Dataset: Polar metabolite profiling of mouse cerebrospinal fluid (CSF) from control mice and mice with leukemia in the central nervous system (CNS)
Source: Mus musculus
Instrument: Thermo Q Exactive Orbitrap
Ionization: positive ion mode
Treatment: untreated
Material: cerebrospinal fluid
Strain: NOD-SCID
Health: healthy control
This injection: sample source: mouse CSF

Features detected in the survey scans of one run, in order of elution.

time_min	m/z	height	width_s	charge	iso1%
11.44	356.060	1.7e5	24	-	-
11.44	284.075	1.6e5	11	-	-
11.44	256.044	1.4e5	16	-	-
11.46	307.065	9.4e5	13	-	-
11.46	243.049	2.9e5	8	-	-
11.46	325.075	2.6e5	10	-	-
11.49	388.144	1.6e6	14	1	15
11.49	242.641	4.5e5	19	-	-
11.49	249.071	4.5e5	21	-	-
11.49	330.028	2.8e5	18	-	-
11.49	315.081	2.7e5	57	-	-
11.49	349.087	1.7e5	21	-	-
11.49	212.084	1.6e5	111	-	-
11.49	129.102	1.4e5	13	-	-
11.52	264.071	2.1e6	27	1	10
11.52	430.097	4.1e5	67	-	-
11.52	229.045	3.9e5	16	-	-
11.52	478.118	3.2e5	102	-	-
11.52	362.070	3.0e5	41	-	-
11.52	412.127	2.0e5	10	-	-
11.52	157.170	1.9e5	30	-	-
11.52	407.128	1.9e5	13	-	-
11.52	128.143	1.8e5	195	-	-
11.52	192.065	1.7e5	19	-	-
11.52	344.060	1.7e5	11	-	-
11.52	409.096	1.6e5	10	-	-
11.52	382.077	1.5e5	10	-	-
11.54	217.045	2.3e5	10	-	-
11.54	136.039	1.8e5	254	-	-
11.54	148.087	1.7e5	74	-	-
11.54	435.076	1.4e5	14	-	-
11.54	211.071	1.4e5	42	-	-
11.57	370.097	3.5e5	65	-	-
11.57	214.098	1.8e5	335	-	-
11.57	118.122	1.7e5	330	-	-
11.57	208.060	1.5e5	13	-	-
11.60	172.060	2.1e6	14	1	7
11.60	411.123	1.3e6	16	-	-
11.60	336.139	5.8e5	13	-	-
11.60	267.060	3.7e5	11	-	-
11.60	367.133	3.2e5	22	-	-
11.60	74.098	2.8e5	11	-	-
11.60	112.087	1.6e5	13	-	-
11.62	304.161	1.9e6	11	1	12
11.62	276.155	6.8e5	13	-	-
11.62	358.097	4.0e5	19	-	-
11.62	386.128	3.7e5	27	-	-
11.62	429.113	2.7e5	11	-	-
11.62	250.055	2.1e5	18	-	-
11.62	410.092	2.0e5	37	-	-
11.62	382.145	1.9e5	10	-	-
11.62	470.112	1.7e5	18	-	-
11.62	161.071	1.7e5	42	-	-
11.62	319.113	1.6e5	6	-	-
11.62	143.039	1.5e5	13	-	-
11.62	180.095	1.5e5	10	-	-
11.62	355.134	1.5e5	14	-	-
11.62	112.058	1.5e5	66	-	-
11.65	377.070	3.2e5	21	-	-
11.65	285.071	1.7e5	34	-	-
11.65	363.053	1.6e5	18	-	-
11.68	361.087	3.2e5	18	-	-
11.68	217.191	2.1e5	10	-	-
11.70	298.187	3.1e5	16	-	-
11.70	289.066	2.5e5	26	-	-
11.70	214.118	1.3e5	10	-	-
11.73	447.074	1.8e5	27	-	-
11.73	312.070	1.6e5	14	-	-
11.73	96.044	1.5e5	132	-	-
11.76	383.092	3.4e5	30	-	-
11.76	434.092	3.0e5	88	-	-
11.76	445.038	2.6e5	8	-	-
11.76	274.066	2.5e5	10	-	-
11.76	452.103	2.4e5	46	-	-
11.76	346.087	2.4e5	11	-	-
11.76	360.053	2.3e5	26	-	-
11.76	477.084	2.1e5	8	-	-
11.76	163.050	1.8e5	29	-	-
11.76	395.081	1.7e5	26	-	-
11.76	136.062	1.6e5	34	-	-
11.76	450.087	1.6e5	8	-	-
11.76	437.344	1.5e5	22	-	-
11.78	305.133	2.1e6	10	-	-
11.78	231.097	2.1e6	8	-	-
11.78	173.092	1.3e6	8	-	-
11.78	249.107	1.1e6	11	-	-
11.78	263.123	9.8e5	10	-	-
11.78	287.036	6.5e5	11	-	-
11.78	233.113	5.6e5	10	-	-
11.78	219.097	5.0e5	14	-	-
11.78	127.086	3.5e5	29	-	-
11.78	446.092	3.3e5	13	-	-
11.78	247.055	3.0e5	13	-	-
11.78	174.997	3.0e5	13	-	-
11.78	230.113	2.9e5	13	-	-
11.78	405.065	2.9e5	14	-	-
11.78	260.039	2.7e5	8	-	-
11.78	255.008	2.5e5	8	-	-
11.78	229.081	2.3e5	18	-	-
11.78	317.061	2.2e5	14	-	-
11.78	212.103	2.1e5	118	-	-
11.78	154.097	2.1e5	11	-	-
11.78	252.071	2.0e5	11	-	-
11.78	268.065	1.9e5	30	-	-
11.78	386.070	1.8e5	21	-	-
11.78	361.076	1.7e5	34	-	-
11.78	469.129	1.7e5	11	-	-
11.78	236.102	1.6e5	64	-	-
11.78	255.060	1.6e5	19	-	-
11.78	222.097	1.4e5	32	-	-
11.78	97.076	1.3e5	6	-	-
11.81	216.050	1.1e6	16	-	-
11.81	271.055	7.2e5	11	-	-
11.81	171.028	5.6e5	16	-	-
11.81	356.081	3.6e5	29	-	-
11.81	313.066	2.9e5	10	-	-
11.81	231.061	1.9e5	29	-	-
11.81	364.122	1.6e5	27	-	-
11.81	226.070	1.4e5	19	-	-
11.81	308.060	1.3e5	40	-	-
11.84	322.076	1.4e6	22	1	12
11.84	282.081	8.9e5	16	-	-
11.84	443.051	8.5e5	11	-	-
11.84	384.112	7.9e5	18	-	-
11.84	393.113	5.8e5	14	-	-
11.84	190.034	4.8e5	46	-	-
11.84	229.034	4.3e5	13	-	-
11.84	225.071	4.1e5	45	-	-
11.84	238.038	3.4e5	11	-	-
11.84	465.033	3.3e5	14	-	-
11.84	214.034	2.8e5	38	-	-
11.84	359.059	2.8e5	21	-	-
11.84	323.045	2.5e5	11	-	-
11.84	189.050	2.4e5	42	-	-
11.84	243.060	2.1e5	10	-	-
11.84	314.050	2.1e5	11	-	-
11.84	388.047	2.1e5	18	-	-
11.84	468.134	2.0e5	43	-	-
11.84	460.077	1.9e5	6	-	-
11.84	417.064	1.7e5	55	-	-
11.84	463.170	1.6e5	75	-	-
11.84	194.030	1.5e5	6	-	-
11.84	135.076	1.4e5	29	-	-
11.84	226.080	1.3e5	14	-	-
11.86	315.066	4.2e5	13	-	-
11.86	274.040	3.7e5	13	-	-
11.86	82.014	3.1e5	14	-	-
11.86	348.055	2.6e5	22	-	-
11.86	86.096	1.5e5	191	-	-
11.86	202.016	1.4e5	6	-	-
11.89	160.181	9.3e5	42	-	-
11.89	197.022	4.7e5	13	-	-
11.89	211.002	4.3e5	14	-	-
11.89	196.025	3.3e5	11	-	-
11.89	319.065	2.0e5	40	-	-
11.89	161.092	2.0e5	181	-	-
11.92	307.076	1.7e6	16	1	12
11.92	236.051	1.0e6	13	-	-
11.92	124.041	4.6e5	18	-	-
11.92	152.070	1.6e5	42	-	-
11.94	252.107	3.1e5	26	-	-
11.94	252.028	3.0e5	13	-	-
11.94	141.051	2.3e5	14	-	-
11.94	169.061	1.6e5	52	-	-
11.97	366.066	1.9e6	19	-	-
11.97	253.102	1.8e6	40	1	9
11.97	239.138	1.1e6	389	1	14
11.97	244.044	8.3e5	16	-	-
11.97	100.087	8.1e5	30	-	-
11.97	289.102	5.8e5	11	-	-
11.97	383.128	5.6e5	19	-	-
11.97	375.054	2.3e5	30	-	-
11.97	199.180	2.0e5	338	-	-
11.97	334.087	1.8e5	18	-	-
11.97	224.055	1.4e5	14	-	-
11.97	181.097	1.3e5	21	-	-
11.97	74.113	1.2e5	22	-	-
12.00	619.165	7.9e5	13	1	28
12.00	261.071	1.9e5	14	-	-
12.00	290.268	1.6e5	311	-	-
12.00	370.076	1.5e5	23	-	-
12.00	164.081	1.3e5	74	-	-
12.00	169.170	1.2e5	21	-	-
12.02	375.223	1.5e6	14	1	19
12.02	188.115	1.2e6	14	2	20
12.02	369.249	8.4e5	27	-	-
12.02	164.103	6.7e5	21	-	-
12.02	259.128	4.1e5	48	-	-
12.02	375.102	2.5e5	26	-	-
12.02	387.054	2.5e5	32	-	-
12.02	264.053	2.3e5	18	-	-
12.02	355.097	2.1e5	18	-	-
12.02	185.128	2.1e5	27	-	-
12.02	342.102	1.8e5	27	-	-
12.02	252.118	1.6e5	29	-	-
12.05	391.086	1.9e5	26	-	-
12.05	277.066	1.5e5	11	-	-
12.05	379.086	1.2e5	21	-	-
12.10	309.128	7.5e5	13	-	-
12.10	342.138	5.7e5	6	-	-
12.10	279.070	1.6e5	13	-	-
12.10	409.097	1.5e5	26	-	-
12.10	261.060	1.3e5	11	-	-
12.13	340.123	8.8e5	21	-	-
12.13	201.039	6.1e5	18	-	-
12.13	334.112	1.4e5	34	-	-
12.13	305.050	1.3e5	11	-	-
12.13	260.001	1.2e5	6	-	-
12.16	504.097	1.8e5	23	-	-
12.16	370.252	1.7e5	23	-	-
12.16	244.023	1.6e5	10	-	-
12.16	178.050	1.3e5	34	-	-
12.18	280.066	4.0e5	16	-	-
12.18	142.938	3.7e5	13	-	-
12.18	353.996	3.6e5	11	-	-
12.18	215.016	2.3e5	13	-	-
12.18	110.060	1.7e5	52	-	-
12.18	157.097	1.7e5	102	-	-
12.18	240.071	1.6e5	6	-	-
12.18	312.970	1.6e5	6	-	-
12.18	229.081	1.3e5	14	-	-
12.18	258.027	1.3e5	8	-	-
12.18	356.060	1.3e5	14	-	-
12.18	289.055	1.2e5	13	-	-
12.21	297.056	1.7e6	15	1	17
12.21	191.139	1.4e6	18	1	11
12.21	256.030	9.8e5	15	-	-
12.21	368.081	4.1e5	19	1	33
12.21	379.134	2.2e5	13	-	-
12.21	476.102	1.4e5	56	-	-
12.21	270.060	1.4e5	44	-	-
12.21	462.087	1.3e5	60	-	-
12.24	382.097	3.9e5	15	-	-
12.24	499.071	1.8e5	29	-	-
12.24	506.113	1.6e5	19	-	-
12.24	496.129	1.6e5	19	-	-
12.24	140.070	1.5e5	178	-	-
12.24	470.113	1.4e5	18	-	-
12.24	440.103	1.4e5	37	-	-
12.24	211.071	1.3e5	76	-	-
12.24	274.040	1.3e5	8	-	-
12.24	299.039	1.2e5	19	-	-
12.24	386.091	1.2e5	15	-	-
12.24	371.060	1.2e5	58	-	-
12.26	362.107	1.6e5	18	-	-
12.29	295.059	3.2e5	13	-	-
12.32	116.070	8.4e5	18	-	-
12.32	357.249	4.3e5	23	-	-
12.32	350.071	3.0e5	23	-	-
12.32	144.157	2.3e5	221	-	-
12.32	115.086	2.2e5	19	-	-
12.32	131.081	1.4e5	69	-	-
12.34	133.097	7.1e5	15	-	-
12.34	189.134	3.8e5	16	-	-
12.34	362.070	1.7e5	55	-	-
12.34	163.050	1.6e5	154	-	-
12.34	182.091	1.5e5	34	-	-
12.34	627.199	1.4e5	8	-	-
12.40	151.625	5.1e5	11	-	-
12.40	97.991	4.2e5	19	-	-
12.40	206.066	3.6e5	15	-	-
12.40	179.128	2.2e5	6	-	-
12.40	210.087	1.2e5	100	-	-
12.43	250.055	2.2e6	13	1	9
12.43	184.181	2.1e6	480	-	-
12.43	139.018	1.2e6	24	-	-
12.43	269.061	9.4e5	13	-	-
12.43	409.144	8.6e5	15	1	16
12.43	285.039	4.1e5	13	-	-
12.43	428.081	1.6e5	40	-	-
12.43	271.059	1.2e5	6	-	-
12.43	372.113	1.2e5	29	-	-
12.45	364.086	2.3e6	15	1	11
12.45	386.069	6.6e5	16	-	-
12.45	342.138	5.5e5	6	-	-
12.45	443.060	3.1e5	10	-	-
12.45	180.044	2.9e5	29	-	-
12.45	427.083	2.1e5	13	-	-
12.45	331.076	2.0e5	18	-	-
12.45	206.083	1.4e5	110	-	-
12.45	157.170	1.4e5	118	-	-
12.45	326.065	1.2e5	8	-	-
12.45	262.055	1.2e5	15	-	-
12.45	205.060	1.2e5	39	-	-
12.45	708.509	1.2e5	128	-	-
12.48	132.077	1.5e6	8	-	-
12.48	231.097	6.4e5	8	-	-
12.48	249.107	6.1e5	8	-	-
12.48	257.112	2.7e5	139	-	-
12.48	74.099	2.2e5	16	-	-
12.48	187.107	1.8e5	35	-	-
12.48	375.102	1.4e5	16	-	-
12.48	158.137	1.3e5	81	-	-
12.51	185.184	2.5e5	324	-	-
12.53	321.128	2.6e5	50	-	-
12.53	84.064	2.4e5	194	-	-
12.53	185.164	2.2e5	340	-	-
12.53	164.055	1.3e5	39	-	-
12.53	140.082	1.3e5	50	-	-
12.53	144.102	1.2e5	18	-	-
12.53	74.113	1.2e5	95	-	-
12.56	434.139	1.4e6	13	1	18
12.56	208.045	1.2e6	15	1	9
12.56	479.197	1.2e6	13	1	22
12.56	456.121	5.2e5	13	1	22
12.56	451.166	3.1e5	11	-	-
12.59	492.192	1.2e5	10	-	-
12.59	482.113	1.2e5	32	-	-
12.61	301.066	3.1e5	16	-	-
12.64	384.076	1.4e5	44	-	-
12.64	390.064	1.4e5	32	-	-
12.67	354.102	3.5e5	16	-	-
12.67	332.060	2.5e5	19	-	-
12.67	379.043	1.8e5	11	-	-
12.67	284.060	1.8e5	99	-	-
12.67	331.026	1.7e5	10	-	-
12.67	207.076	1.6e5	21	-	-
12.67	336.055	1.6e5	26	-	-
12.69	309.044	3.3e5	11	-	-
12.69	289.138	1.8e5	47	-	-
12.69	264.053	1.4e5	11	-	-
12.69	354.066	1.3e5	52	-	-
12.69	488.102	1.2e5	18	-	-
12.72	463.070	1.2e5	18	-	-
12.75	230.113	2.1e5	47	-	-
12.77	480.097	3.9e5	19	-	-
12.80	210.196	5.7e5	477	-	-
12.80	199.131	1.8e5	23	-	-
12.80	266.113	1.8e5	68	-	-
12.80	177.087	1.5e5	39	-	-
12.83	132.077	1.9e6	6	-	-
12.83	249.107	6.2e5	10	-	-
12.83	128.953	6.2e5	6	-	-
12.83	231.097	6.0e5	10	-	-
12.83	247.092	2.3e5	16	-	-
12.83	194.092	1.6e5	71	-	-
12.83	267.096	1.3e5	57	-	-
12.86	364.123	1.5e5	31	-	-
12.88	361.037	2.1e5	15	-	-
12.91	339.055	5.4e5	15	-	-
12.91	399.123	1.3e5	24	-	-
12.94	384.113	5.8e5	11	-	-
12.94	277.055	1.8e5	11	-	-
12.96	318.081	6.1e5	13	-	-
12.99	309.128	1.1e6	6	-	-
12.99	342.138	9.8e5	6	-	-
12.99	305.133	7.0e5	8	-	-
12.99	330.081	4.5e5	18	-	-
12.99	263.123	4.5e5	8	-	-
12.99	269.112	2.7e5	8	-	-
12.99	207.076	2.2e5	26	-	-
12.99	275.123	2.2e5	15	-	-
12.99	204.106	2.0e5	42	-	-
12.99	340.064	1.6e5	10	-	-
12.99	104.107	1.5e5	26	-	-
12.99	273.107	1.5e5	21	-	-
13.02	456.097	1.5e5	15	-	-
13.04	186.022	1.9e5	13	-	-
13.04	260.171	1.8e5	18	-	-
13.07	186.123	2.4e5	342	-	-
13.07	408.112	2.4e5	11	-	-
13.07	204.032	1.7e5	15	-	-
13.10	258.060	1.7e5	19	-	-
13.10	487.212	1.3e5	15	-	-
13.13	189.087	1.2e6	37	1	8
13.13	132.076	1.1e6	6	-	-
13.13	309.128	1.0e6	6	-	-
13.13	342.138	1.0e6	6	-	-
13.13	305.133	4.5e5	8	-	-
13.13	363.055	2.0e5	18	-	-
13.13	147.106	1.5e5	11	-	-
13.13	194.102	1.3e5	45	-	-
13.13	380.081	1.2e5	34	-	-
13.15	191.102	2.2e5	21	-	-
13.18	137.116	1.4e5	16	-	-
13.21	147.107	1.8e5	18	-	-
13.23	84.081	1.1e6	23	1	7
13.23	270.147	5.7e5	24	-	-
13.23	148.110	2.5e5	19	-	-
13.23	191.076	1.7e5	18	-	-
13.23	155.118	1.2e5	206	-	-
13.23	136.100	1.2e5	18	-	-
13.26	129.102	8.5e5	19	-	-
13.26	154.123	3.1e5	18	-	-
13.26	358.200	3.0e5	15	-	-
13.26	173.128	2.1e5	19	-	-
13.26	160.152	1.8e5	238	-	-
13.26	147.065	1.4e5	15	-	-
13.29	147.118	1.3e5	16	-	-
13.31	90.094	1.8e5	21	-	-
13.34	163.071	9.9e5	53	-	-
13.34	135.088	1.3e5	44	-	-
13.37	169.170	1.2e5	212	-	-
13.40	128.070	9.9e5	53	-	-
13.40	309.044	1.6e5	21	-	-
13.40	385.123	1.3e5	13	-	-
13.42	413.154	3.6e5	11	-	-
13.42	366.065	2.8e5	21	-	-
13.42	131.118	1.9e5	324	-	-
13.42	392.081	1.7e5	18	-	-
